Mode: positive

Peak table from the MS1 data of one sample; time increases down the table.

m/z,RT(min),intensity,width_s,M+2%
505.242,14.38,1.2e1,4,-
258.898,14.38,8.1e0,4,-
628.450,14.38,6.9e0,3,-
575.426,14.38,6.1e0,4,-
270.099,14.39,1.4e1,3,-
795.532,14.39,1.2e1,4,-
313.904,14.40,1.4e1,3,-
632.587,14.40,1.1e1,6,-
146.979,14.40,6.0e0,4,-
145.957,14.41,3.6e1,7,-
241.887,14.41,2.2e1,4,-
113.963,14.41,1.7e1,6,-
423.375,14.41,8.1e0,6,-
481.457,14.42,6.1e0,4,-
600.525,14.42,5.1e0,4,-
452.390,14.43,2.0e1,3,-
616.592,14.43,1.2e1,5,-
592.586,14.43,1.1e1,3,-
182.184,14.43,1.0e1,4,-
611.626,14.43,5.7e0,5,-
101.509,14.44,1.3e1,4,-
138.980,14.45,1.2e1,6,-
424.363,14.45,1.1e1,9,-
438.389,14.45,8.1e0,4,-
492.456,14.45,6.1e0,4,-
311.256,14.46,2.2e1,4,-
110.019,14.46,2.1e1,11,-
618.617,14.46,1.1e1,5,-
285.915,14.46,6.7e0,7,-
335.273,14.46,5.3e0,4,-
158.961,14.47,1.4e1,6,-
364.332,14.47,8.1e0,3,-
295.900,14.47,6.2e0,6,-
450.428,14.47,5.1e0,4,-
244.889,14.48,1.3e1,6,-
270.599,14.48,6.1e0,4,-
125.976,14.49,8.1e0,5,-
554.451,14.49,6.7e0,6,-
142.993,14.49,2.3e1,11,-
505.260,14.50,2.4e1,9,-
101.007,14.50,9.0e0,5,-
529.434,14.51,6.1e0,5,-
506.476,14.52,1.1e1,5,-
466.262,14.53,3.4e1,6,-
223.991,14.53,2.2e1,3,-
117.962,14.53,1.5e1,5,-
646.617,14.53,7.1e0,6,-
560.508,14.54,1.4e1,5,-
158.963,14.54,1.2e1,5,-
536.158,14.54,1.1e1,3,-
408.352,14.54,8.8e0,5,-
429.315,14.54,5.1e0,4,-
453.786,14.54,1.3e1,4,-
537.193,14.54,1.2e1,5,-
470.459,14.54,6.1e0,3,-
521.489,14.54,5.1e0,7,-
102.130,14.55,9.1e0,10,-
676.676,14.55,9.1e0,3,-
145.957,14.56,2.4e1,12,-
541.177,14.56,2.0e1,5,-
291.609,14.56,7.1e0,5,-
284.915,14.57,3.0e1,3,-
408.358,14.57,1.2e1,5,-
646.617,14.57,7.1e0,6,-
619.620,14.58,9.3e0,4,-
100.954,14.58,7.5e0,7,-
895.417,14.58,6.1e0,5,-
433.235,14.59,1.0e1,4,-
245.882,14.60,2.9e1,10,-
101.071,14.60,2.9e1,20,-
117.959,14.60,1.1e1,4,-
524.536,14.60,1.0e1,3,-
114.011,14.60,9.1e0,4,-
518.470,14.60,8.9e0,4,-
101.968,14.60,8.1e0,6,-
611.625,14.60,6.1e0,8,-
125.972,14.61,1.3e1,7,-
494.471,14.61,1.2e1,9,-
188.983,14.61,7.1e0,5,-
364.346,14.61,5.1e0,5,-
113.016,14.63,3.8e1,18,-
270.597,14.63,1.8e1,7,-
687.119,14.63,1.1e1,11,-
144.984,14.64,2.3e1,9,-
572.519,14.64,8.1e0,8,-
448.256,14.65,5.0e1,7,-
245.879,14.65,3.1e1,8,-
271.099,14.65,2.6e1,6,-
142.994,14.65,2.2e1,16,-
101.509,14.65,1.3e1,3,-
138.976,14.65,1.2e1,4,-
533.492,14.65,1.0e1,4,-
560.517,14.65,9.1e0,5,-
537.525,14.65,6.1e0,6,-
541.187,14.66,3.6e1,8,-
271.092,14.66,2.3e1,7,-
165.991,14.66,1.4e1,5,-
674.623,14.66,1.1e1,5,-
532.495,14.66,1.0e1,4,-
113.521,14.66,6.1e0,7,-
507.486,14.66,6.1e0,5,-
637.119,14.66,5.1e0,4,-
506.254,14.67,2.2e1,14,-
144.978,14.67,2.1e1,8,-
634.624,14.67,1.3e1,3,-
140.997,14.68,4.8e1,20,-
483.268,14.68,2.1e1,6,-
578.555,14.68,1.8e1,5,-
114.016,14.68,1.3e1,12,-
624.651,14.68,1.0e1,5,-
290.614,14.69,1.8e1,4,-
540.549,14.69,1.1e1,3,-
149.026,14.69,8.1e0,4,-
622.616,14.70,1.5e1,9,-
655.322,14.70,1.3e1,3,-
508.467,14.71,1.5e1,3,-
137.967,14.71,9.1e0,4,-
541.195,14.71,4.2e1,10,-
590.542,14.71,1.1e1,2,-
504.453,14.71,1.1e1,5,-
224.989,14.71,5.1e0,4,-
256.913,14.72,1.2e1,3,-
605.568,14.72,7.1e0,5,-
223.993,14.73,2.4e1,4,-
540.194,14.73,2.3e1,5,-
584.607,14.73,1.0e1,4,-
521.209,14.74,8.1e0,4,-
483.262,14.76,1.3e1,10,-
101.009,14.76,1.2e1,7,-
456.460,14.76,1.1e1,3,-
482.464,14.76,1.7e1,4,-
594.584,14.76,1.4e1,4,-
144.982,14.77,2.1e1,7,-
438.395,14.77,9.1e0,5,-
371.290,14.77,6.1e0,4,-
284.911,14.78,2.7e1,10,-
165.991,14.78,1.6e1,4,-
646.628,14.78,1.3e1,4,-
495.465,14.78,8.1e0,9,-
839.502,14.79,1.3e1,4,-
440.420,14.79,9.2e0,6,-
113.971,14.79,9.1e0,6,-
244.892,14.80,1.7e1,9,-
138.978,14.80,1.3e1,6,-
574.535,14.80,1.3e1,5,-
114.016,14.80,1.3e1,12,-
542.207,14.80,1.2e1,5,-
453.785,14.81,2.0e1,6,-
492.454,14.81,1.5e1,6,-
608.613,14.82,1.7e1,7,-
579.578,14.82,1.1e1,4,-
610.613,14.82,1.6e1,5,-
632.599,14.82,1.6e1,3,-
524.527,14.82,1.5e1,4,-
468.467,14.82,1.2e1,4,-
516.463,14.82,8.1e0,3,-
490.423,14.82,6.1e0,4,-
534.499,14.83,2.3e1,4,-
623.616,14.84,1.1e1,6,-
593.563,14.84,7.1e0,3,-
578.181,14.84,7.1e0,6,-
685.122,14.84,6.1e0,6,-
284.909,14.85,3.6e1,3,-
508.480,14.85,2.9e1,9,-
424.354,14.85,8.1e0,4,-
161.974,14.85,7.1e0,3,-
522.499,14.86,2.1e1,10,-
313.915,14.86,1.1e1,4,-
540.539,14.87,1.6e1,3,-
565.548,14.87,1.3e1,7,-
470.454,14.87,8.1e0,3,-
690.690,14.87,8.1e0,6,-
619.591,14.87,1.3e1,4,-
927.216,14.87,1.0e1,5,-
546.505,14.88,1.8e1,7,-
125.972,14.88,1.2e1,12,-
660.622,14.88,1.2e1,4,-
553.539,14.88,1.0e1,5,-
449.260,14.89,2.0e1,4,-
536.519,14.89,2.0e1,6,-
512.402,14.89,9.0e0,4,-
364.321,14.89,6.1e0,4,-
102.505,14.89,6.0e0,8,-
113.018,14.90,4.7e1,8,-
636.648,14.90,2.3e1,5,-
473.333,14.90,5.1e0,5,-
144.987,14.91,2.8e1,8,-
622.599,14.91,1.5e1,5,-
630.580,14.91,1.1e1,3,-
109.521,14.91,8.1e0,7,-
707.522,14.91,7.1e0,4,-
578.553,14.92,2.6e1,8,-
494.482,14.92,2.6e1,7,-
556.598,14.92,9.1e0,5,-
149.022,14.92,8.1e0,4,-
241.886,14.93,2.3e1,12,-
592.562,14.93,2.5e1,3,-
480.448,14.93,2.0e1,6,-
548.511,14.94,2.5e1,12,-
453.781,14.94,2.2e1,5,-
